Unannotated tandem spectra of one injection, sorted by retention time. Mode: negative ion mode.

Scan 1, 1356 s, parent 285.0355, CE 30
56.0870 6
59.0137 30
81.8744 7
121.0293 100
203.0326 35
214.0809 8
243.0565 7
273.2356 7

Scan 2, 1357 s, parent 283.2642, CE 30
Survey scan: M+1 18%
283.1830 1
283.2643 100
283.3470 1

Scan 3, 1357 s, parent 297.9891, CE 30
121.0296 100
238.8045 30

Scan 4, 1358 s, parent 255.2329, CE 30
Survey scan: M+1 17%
255.1618 1
255.2047 3
255.2329 100
255.2868 1
255.3037 1

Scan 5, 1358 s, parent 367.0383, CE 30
121.0292 100
203.0316 56
239.0250 15
284.2691 32

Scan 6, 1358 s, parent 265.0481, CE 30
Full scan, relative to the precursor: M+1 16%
81.0175 11
121.0293 100
175.2065 10
239.0115 11

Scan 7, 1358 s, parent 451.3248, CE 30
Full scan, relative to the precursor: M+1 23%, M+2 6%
58.9739 7
61.9888 9
101.1566 6
121.0295 100

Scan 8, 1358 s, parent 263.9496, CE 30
54.0309 74
66.7867 78
68.5387 81
74.7831 78
89.1195 100
102.1532 79
159.6438 73

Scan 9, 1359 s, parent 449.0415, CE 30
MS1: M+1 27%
109.4347 37
121.0299 77
141.0170 62
203.0330 100

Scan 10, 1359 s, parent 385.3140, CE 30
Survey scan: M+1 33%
56.1094 53
57.5725 49
100.9345 46
209.7323 55
369.2846 100
385.3161 78

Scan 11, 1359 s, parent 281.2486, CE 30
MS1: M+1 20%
116.9724 4
281.2486 100

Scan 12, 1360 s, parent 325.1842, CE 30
61.9886 26
325.1817 100

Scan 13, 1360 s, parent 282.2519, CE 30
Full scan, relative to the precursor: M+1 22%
59.0138 3
61.9883 2
99.0447 1
112.9850 1
116.9721 1
118.9694 4
121.0290 1
139.0073 1
201.0248 2
237.9941 1
240.8691 1
282.2520 100

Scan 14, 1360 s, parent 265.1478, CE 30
86.9604 12
121.0295 100
240.8911 12
265.1489 42

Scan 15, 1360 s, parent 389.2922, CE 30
59.0138 100

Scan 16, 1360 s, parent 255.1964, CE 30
255.2046 2
255.2328 100

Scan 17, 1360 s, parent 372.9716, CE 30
59.0138 22
61.9882 100
127.0019 16
143.9913 37
223.0154 14
237.2361 16

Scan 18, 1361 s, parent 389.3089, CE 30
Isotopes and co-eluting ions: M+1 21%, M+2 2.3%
59.0140 100

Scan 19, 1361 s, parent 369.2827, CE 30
59.0138 49
72.8914 18
99.0088 38
141.0181 18
169.9934 16
287.9921 29
369.2811 100

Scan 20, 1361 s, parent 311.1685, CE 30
83.0253 52
223.2070 79
260.9489 28
261.8651 27
267.1979 50
311.1706 100

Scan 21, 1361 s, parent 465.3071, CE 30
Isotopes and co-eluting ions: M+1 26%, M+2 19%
53.0148 14
59.0139 100
283.2630 17
405.2889 41

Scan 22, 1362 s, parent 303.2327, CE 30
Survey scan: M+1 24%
59.0138 60
61.9884 20
121.0301 22
303.2308 100

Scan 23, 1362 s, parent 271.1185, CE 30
68.5703 84
90.2649 80
172.7978 82
194.8851 100

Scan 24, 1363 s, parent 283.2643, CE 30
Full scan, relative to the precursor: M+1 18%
283.2644 100
283.3467 1

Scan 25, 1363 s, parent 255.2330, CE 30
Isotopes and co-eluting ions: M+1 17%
255.1616 1
255.2042 3
255.2329 100
255.2868 1
255.3035 1

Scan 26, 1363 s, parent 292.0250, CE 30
59.0138 47
61.9883 100
248.2028 44
280.8494 14

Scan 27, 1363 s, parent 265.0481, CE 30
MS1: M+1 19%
63.3376 12
121.0294 100
170.8273 11

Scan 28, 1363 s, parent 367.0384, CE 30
121.0294 100
203.0324 35
284.2685 21
299.3304 11

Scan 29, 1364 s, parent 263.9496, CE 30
67.0027 94
110.1302 86
111.3304 84
121.1645 83
173.6811 100

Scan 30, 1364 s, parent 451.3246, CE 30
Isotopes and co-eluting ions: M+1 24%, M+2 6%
61.9884 9
109.1091 7
121.0292 100
131.0370 8
393.3109 8
438.9385 7

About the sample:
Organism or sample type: Caenorhabditis elegans
Mass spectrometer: Thermo Orbitrap ID-X Tribrid
Time: day 1 adult
Medium: NGM plates with OP50, 51 mM NaCl
Method: negative mode lipidomics, C18
Material: whole worms (day 1 adults)
Genotype: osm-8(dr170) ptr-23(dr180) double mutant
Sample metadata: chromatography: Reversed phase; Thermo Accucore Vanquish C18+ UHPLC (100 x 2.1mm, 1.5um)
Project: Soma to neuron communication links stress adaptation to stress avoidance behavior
